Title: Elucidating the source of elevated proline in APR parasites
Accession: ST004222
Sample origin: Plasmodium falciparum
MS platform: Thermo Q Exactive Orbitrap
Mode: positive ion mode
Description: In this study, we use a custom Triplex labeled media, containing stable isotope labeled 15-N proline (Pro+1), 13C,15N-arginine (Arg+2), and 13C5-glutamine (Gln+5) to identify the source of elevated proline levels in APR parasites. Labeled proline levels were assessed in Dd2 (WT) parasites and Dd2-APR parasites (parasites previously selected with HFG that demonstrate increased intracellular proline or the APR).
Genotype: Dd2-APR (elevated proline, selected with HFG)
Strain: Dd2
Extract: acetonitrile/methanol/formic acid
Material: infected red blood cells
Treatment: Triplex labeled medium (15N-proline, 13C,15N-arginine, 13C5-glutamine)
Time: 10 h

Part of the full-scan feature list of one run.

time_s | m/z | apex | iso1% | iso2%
23 | 102.091 | 1.9e5 | - | -
23 | 133.927 | 1.9e5 | - | -
23 | 180.990 | 1.9e5 | - | -
23 | 163.965 | 1.9e5 | - | -
23 | 118.968 | 1.7e5 | - | -
23 | 88.051 | 1.6e5 | - | -
23 | 97.040 | 3.4e5 | - | -
23 | 263.082 | 1.6e5 | - | -
24 | 170.097 | 1.6e5 | - | -
24 | 225.070 | 2.8e5 | 13 | -
24 | 192.139 | 2.2e5 | - | -
25 | 185.038 | 4.7e5 | 9 | 6
25 | 158.154 | 1.8e5 | 14 | -
26 | 88.076 | 3.9e5 | 3 | -
26 | 250.178 | 1.6e5 | 17 | -
26 | 86.060 | 1.8e5 | - | -
26 | 114.092 | 1.8e5 | - | -
28 | 138.996 | 5.6e5 | 4 | -
28 | 102.128 | 2.4e5 | - | -
29 | 144.982 | 8.9e5 | - | -
29 | 146.981 | 3.8e5 | - | -
29 | 100.050 | 1.5e5 | - | -
30 | 100.049 | 1.6e5 | - | -
30 | 111.020 | 1.9e5 | - | -
31 | 100.102 | 1.7e5 | - | -
32 | 123.092 | 3.2e5 | - | -
32 | 84.044 | 1.6e5 | - | -
33 | 146.981 | 3.0e5 | - | -
35 | 123.092 | 3.1e5 | - | -
35 | 111.020 | 1.8e5 | - | -
35 | 138.996 | 5.7e5 | 6 | -
36 | 159.969 | 5.3e5 | 2 | -
36 | 172.957 | 6.0e5 | - | -
36 | 123.092 | 3.2e5 | - | -
37 | 139.988 | 8.0e5 | - | -
37 | 138.996 | 6.2e5 | 5 | -
37 | 184.986 | 7.9e5 | 7 | 39
37 | 110.020 | 5.4e5 | - | -
37 | 141.959 | 9.4e5 | - | -
37 | 74.096 | 3.3e5 | - | -
37 | 98.512 | 3.1e5 | - | -
37 | 146.981 | 3.0e5 | - | -
37 | 174.954 | 1.9e5 | - | -
37 | 154.990 | 1.7e5 | - | -
37 | 180.990 | 1.6e5 | - | -
38 | 123.092 | 3.4e5 | 10 | -
41 | 111.020 | 2.1e5 | - | -
41 | 138.996 | 5.3e5 | - | -
45 | 141.984 | 2.6e5 | - | -
45 | 138.996 | 5.2e5 | 6 | -
46 | 139.988 | 6.9e5 | - | -
52 | 250.988 | 1.9e5 | - | -
54 | 123.092 | 3.3e5 | 17 | -
54 | 223.989 | 5.4e5 | - | -
57 | 158.154 | 2.0e5 | - | -
57 | 123.092 | 3.4e5 | - | -
61 | 208.882 | 1.8e5 | - | -
61 | 443.008 | 2.8e5 | 19 | 37
62 | 421.026 | 8.9e5 | 22 | 36
63 | 77.038 | 2.3e5 | - | -
64 | 107.070 | 1.7e5 | - | -
64 | 367.337 | 2.4e5 | 35 | -
64 | 158.154 | 1.9e5 | - | -
65 | 369.352 | 1.1e6 | 29 | 4
68 | 347.316 | 1.7e5 | 26 | -
68 | 151.097 | 1.6e5 | - | -
68 | 364.343 | 1.6e5 | 28 | -
68 | 336.311 | 2.7e5 | 19 | -
68 | 311.127 | 2.2e5 | - | -
69 | 226.180 | 4.5e5 | 15 | -
69 | 319.285 | 3.6e5 | 23 | -
69 | 228.196 | 5.9e5 | - | -
69 | 421.224 | 3.5e5 | 21 | -
71 | 123.092 | 3.4e5 | - | -
71 | 195.123 | 2.4e5 | - | -
71 | 176.106 | 2.0e5 | - | -
72 | 239.149 | 2.7e5 | - | -
74 | 380.338 | 1.7e5 | - | -
74 | 465.250 | 1.8e5 | - | -
78 | 125.090 | 6.1e5 | 5 | -
78 | 385.179 | 3.7e5 | 21 | 6
80 | 123.092 | 3.2e5 | - | -
81 | 424.364 | 1.5e5 | 32 | -
81 | 371.163 | 4.9e5 | 23 | 4
81 | 88.076 | 2.8e5 | - | -
82 | 357.147 | 3.2e5 | 19 | -
83 | 125.090 | 6.4e5 | - | -
83 | 399.251 | 2.7e5 | - | -
86 | 424.364 | 3.7e5 | 26 | -
86 | 429.319 | 2.7e5 | 23 | -
86 | 504.321 | 1.6e5 | 29 | -
86 | 551.505 | 2.3e5 | 34 | -
86 | 549.489 | 2.0e5 | 35 | -
87 | 81.045 | 3.6e5 | - | -
87 | 82.053 | 2.2e5 | - | -
87 | 77.038 | 2.2e5 | - | -
87 | 123.079 | 2.2e5 | - | -
88 | 176.106 | 2.4e5 | - | -
88 | 277.217 | 2.2e5 | - | -
90 | 684.204 | 2.7e5 | 56 | 50
90 | 533.530 | 2.3e5 | 48 | -
90 | 774.282 | 1.8e5 | 28 | -
90 | 776.233 | 1.7e5 | - | -
90 | 605.551 | 1.0e6 | 48 | 11
90 | 515.414 | 9.2e5 | 32 | -
90 | 532.440 | 6.7e5 | 36 | -
90 | 597.489 | 6.6e5 | 42 | -
90 | 645.545 | 5.8e5 | 54 | -
90 | 610.185 | 4.6e5 | 60 | 41
90 | 641.514 | 4.6e5 | 43 | -
90 | 361.274 | 3.0e5 | 27 | -
90 | 625.520 | 2.5e5 | - | -
90 | 669.546 | 2.4e5 | 44 | -
90 | 387.290 | 2.4e5 | 21 | -
90 | 269.227 | 2.0e5 | - | -
90 | 623.563 | 1.8e5 | - | -
90 | 682.541 | 1.8e5 | 53 | -
90 | 591.535 | 1.7e5 | 30 | -
90 | 667.529 | 1.6e5 | 45 | -
90 | 643.530 | 1.0e6 | 40 | -
90 | 702.214 | 8.1e5 | 64 | 53
90 | 684.557 | 5.9e5 | 41 | -
90 | 287.237 | 3.2e5 | 24 | -
90 | 299.062 | 2.9e5 | 19 | -
90 | 624.557 | 2.7e5 | 41 | -
90 | 622.548 | 2.6e5 | - | -
90 | 70.951 | 2.5e5 | - | -
90 | 595.531 | 2.1e5 | - | -
90 | 429.090 | 2.0e5 | - | -
90 | 648.558 | 1.8e5 | - | -
90 | 70.727 | 2.3e5 | - | -
90 | 626.573 | 2.2e5 | 50 | -
90 | 680.481 | 2.2e5 | - | -
91 | 632.526 | 1.0e6 | 42 | -
91 | 608.526 | 6.7e5 | 33 | -
91 | 627.536 | 3.0e5 | - | -
91 | 536.166 | 1.1e6 | 42 | 29
91 | 628.196 | 1.1e6 | 49 | 39
91 | 573.489 | 8.7e5 | 42 | -
91 | 355.070 | 7.6e5 | 30 | -
91 | 621.547 | 5.6e5 | - | -
91 | 70.809 | 4.1e5 | - | -
91 | 629.552 | 3.2e5 | - | -
91 | 656.526 | 3.1e5 | - | -
91 | 220.178 | 2.8e5 | - | -
91 | 72.701 | 2.7e5 | - | -
91 | 642.595 | 2.5e5 | - | -
91 | 131.086 | 2.5e5 | - | -
91 | 589.520 | 2.3e5 | 48 | -
91 | 70.503 | 1.7e5 | - | -
91 | 505.499 | 1.7e5 | - | -
91 | 604.386 | 1.6e5 | 33 | -
91 | 545.458 | 1.6e5 | - | -
91 | 72.701 | 9.2e5 | - | -
91 | 772.618 | 3.6e5 | - | -
91 | 621.311 | 2.6e5 | 49 | -
91 | 496.422 | 2.2e5 | - | -
91 | 639.498 | 2.0e5 | 56 | -
92 | 620.529 | 5.7e5 | - | -
92 | 591.500 | 5.0e5 | 44 | -
92 | 547.473 | 4.8e5 | 45 | -
92 | 654.566 | 4.7e5 | 40 | -
92 | 657.507 | 3.3e5 | 50 | -
92 | 217.159 | 2.4e5 | - | -
92 | 614.564 | 2.2e5 | - | -
92 | 562.492 | 2.1e5 | - | -
92 | 248.059 | 1.8e5 | - | -
92 | 587.505 | 1.6e5 | - | -
92 | 652.552 | 5.6e5 | - | -
92 | 593.515 | 3.8e5 | 39 | -
92 | 753.604 | 2.7e5 | 59 | -
92 | 357.067 | 1.7e5 | - | -
92 | 70.922 | 9.5e5 | - | -
92 | 771.614 | 6.3e5 | - | -
92 | 561.489 | 5.3e5 | - | -
92 | 554.177 | 5.1e5 | 53 | 31
92 | 581.243 | 4.7e5 | 45 | -
92 | 628.552 | 2.0e5 | - | -
92 | 447.348 | 2.0e5 | - | -
92 | 626.537 | 1.9e5 | - | -
92 | 71.033 | 1.8e5 | - | -
92 | 163.581 | 1.7e5 | - | -
93 | 463.332 | 1.0e6 | 39 | -
93 | 72.814 | 5.1e5 | - | -
93 | 468.391 | 4.2e5 | 27 | -
93 | 159.325 | 3.0e5 | - | -
93 | 419.316 | 2.4e5 | - | -
93 | 519.441 | 2.5e5 | - | -
93 | 579.499 | 2.4e5 | - | -
93 | 718.341 | 2.2e5 | 45 | -
93 | 473.346 | 2.0e5 | - | -
93 | 223.064 | 9.8e5 | - | -
93 | 640.315 | 7.5e5 | 18 | -
93 | 682.364 | 3.1e5 | - | -
93 | 371.316 | 2.8e5 | 29 | -
93 | 77.038 | 2.2e5 | - | -
93 | 462.325 | 1.7e5 | - | -
93 | 701.314 | 3.6e5 | - | -
93 | 548.302 | 3.3e5 | - | -
93 | 176.106 | 2.1e5 | - | -
